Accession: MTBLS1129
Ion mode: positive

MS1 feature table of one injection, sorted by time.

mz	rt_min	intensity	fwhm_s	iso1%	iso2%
229.139	7.17	3.5e3	7	-	-
371.264	7.18	1.3e4	49	-	-
504.344	7.18	3.3e3	7	-	-
239.966	7.19	3.9e3	2	-	-
526.314	7.20	3.9e3	10	26	-
371.766	7.20	5.7e3	66	-	-
341.179	7.21	5.5e3	3	19	-
399.770	7.21	1.2e4	68	-	-
303.231	7.21	1.0e4	3	16	-
735.415	7.22	8.4e3	3	39	-
217.107	7.22	5.5e3	7	-	-
258.130	7.22	2.4e3	9	-	-
522.247	7.22	2.1e3	3	-	-
461.232	7.22	2.1e3	3	-	-
468.341	7.23	1.4e4	3	20	-
504.277	7.23	4.5e3	2	25	-
294.316	7.23	2.5e3	3	-	-
733.401	7.25	4.5e3	2	43	-
665.460	7.25	5.2e3	7	-	-
508.376	7.25	3.6e3	3	-	-
510.391	7.26	1.0e4	3	25	-
229.142	7.26	3.6e3	11	-	-
401.269	7.26	2.3e3	3	-	-
388.391	7.26	5.3e3	3	-	-
374.304	7.27	4.0e3	5	-	-
445.122	7.27	2.5e3	3	44	-
282.281	7.27	2.1e3	4	-	-
225.911	7.28	6.7e3	70	17	-
412.778	7.28	3.6e3	58	-	-
279.233	7.28	2.7e3	2	-	-
445.331	7.28	2.6e3	8	-	-
456.404	7.29	1.3e4	3	29	-
445.338	7.29	2.8e3	8	-	-
516.381	7.30	2.4e3	4	-	-
806.570	7.30	8.8e3	2	-	-
398.761	7.30	2.9e3	53	-	-
217.104	7.31	5.7e3	2	-	-
482.415	7.31	5.2e3	3	23	-
751.415	7.31	4.0e3	3	-	-
201.976	7.31	3.0e3	93	-	-
502.328	7.31	2.1e3	11	-	-
492.345	7.32	3.8e3	4	-	-
258.133	7.32	2.3e3	3	-	-
575.504	7.32	2.3e3	6	-	-
279.233	7.35	2.3e3	2	-	-
526.427	7.35	2.2e3	7	-	-
437.195	7.35	3.4e3	40	-	-
482.408	7.35	2.6e3	3	-	-
445.331	7.36	2.6e3	3	-	-
340.395	7.36	7.2e3	3	25	-
665.470	7.36	5.4e3	2	-	-
229.142	7.36	3.7e3	3	-	-
311.256	7.36	3.2e3	7	22	-
844.533	7.36	2.4e3	46	-	-
344.259	7.37	2.7e3	4	-	-
280.095	7.37	2.4e3	3	-	-
217.104	7.38	6.3e3	4	-	-
111.019	7.38	2.2e3	13	-	-
273.914	7.38	2.6e3	2	-	-
437.300	7.38	2.2e3	31	-	-
111.091	7.39	2.3e3	10	-	-
280.098	7.39	2.2e3	3	-	-
305.245	7.40	2.4e3	2	-	-
516.389	7.40	2.7e3	33	-	-
284.913	7.40	2.2e3	3	-	-
735.415	7.41	5.4e3	3	43	12
788.609	7.41	3.9e3	16	-	-
167.986	7.41	2.6e3	26	-	-
362.243	7.42	2.9e3	9	-	-
478.327	7.42	7.1e3	69	-	-
133.064	7.42	3.6e3	142	-	-
445.338	7.42	2.7e3	6	-	-
284.910	7.43	2.6e3	2	-	-
502.330	7.43	2.5e3	28	-	-
575.498	7.43	2.3e3	2	-	-
410.762	7.44	3.2e3	43	-	-
400.770	7.44	2.9e3	42	-	-
308.189	7.44	2.6e3	3	-	-
369.184	7.44	2.5e3	3	-	-
229.142	7.45	3.8e3	6	-	-
578.519	7.45	2.2e3	20	-	-
546.485	7.46	3.1e3	11	-	-
604.535	7.46	2.3e3	59	-	-
351.217	7.46	3.6e3	3	38	-
338.340	7.46	2.6e3	20	-	-
258.133	7.46	2.6e3	3	-	-
372.273	7.46	2.4e3	9	-	-
586.516	7.46	2.2e3	21	-	-
385.167	7.47	1.1e4	3	25	39
373.213	7.47	6.4e3	3	20	-
311.237	7.47	5.1e3	3	24	-
182.962	7.47	3.9e3	91	-	-
435.180	7.47	3.3e3	3	25	-
713.447	7.47	2.3e3	24	-	-
575.505	7.47	2.2e3	3	-	-
305.245	7.48	3.3e3	3	-	-
445.332	7.48	2.9e3	4	-	-
799.541	7.48	2.4e3	4	-	-
384.308	7.48	2.3e3	9	-	-
504.344	7.49	3.8e3	35	-	-
